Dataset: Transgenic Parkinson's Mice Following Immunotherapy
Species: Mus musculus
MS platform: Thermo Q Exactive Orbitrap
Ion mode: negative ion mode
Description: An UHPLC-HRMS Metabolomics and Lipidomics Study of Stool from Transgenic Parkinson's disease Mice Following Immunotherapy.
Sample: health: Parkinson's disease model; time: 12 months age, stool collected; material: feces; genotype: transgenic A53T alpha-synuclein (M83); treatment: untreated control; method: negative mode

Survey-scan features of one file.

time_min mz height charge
10.72 384.894 1.3e4 -
10.73 356.105 2.0e4 -
10.73 766.618 1.9e4 1
10.73 248.923 3.7e4 -
10.73 384.863 2.7e4 -
10.73 520.798 2.5e4 -
10.74 248.919 3.2e4 -
10.75 521.034 2.1e4 -
10.75 1268.771 1.3e4 -
10.78 248.973 5.2e4 -
10.79 249.001 3.2e4 -
10.79 226.943 1.8e4 -
10.79 384.976 1.7e4 -
10.79 520.974 1.6e4 -
10.79 227.014 1.4e4 -
10.80 248.994 2.4e4 -
10.80 248.924 2.0e4 -
10.80 384.999 1.9e4 -
10.80 521.010 1.6e4 -
10.80 384.864 1.4e4 -
10.85 384.991 1.4e4 -
10.86 905.712 1.5e4 -
10.88 248.928 2.4e4 -
10.88 356.105 1.8e4 -
10.88 227.014 1.8e4 -
10.88 384.872 1.4e4 -
10.88 520.810 1.4e4 -
10.89 249.002 4.4e4 -
10.89 385.013 3.2e4 -
10.89 248.923 2.6e4 -
10.89 521.032 2.5e4 -
10.89 248.915 1.8e4 -
10.91 904.710 2.6e4 -
10.92 384.856 2.2e4 -
10.92 249.007 1.4e4 -
10.93 248.919 3.1e4 -
10.93 248.931 1.9e4 -
10.93 520.786 1.8e4 -
10.93 384.879 1.4e4 -
10.94 728.641 3.7e4 -
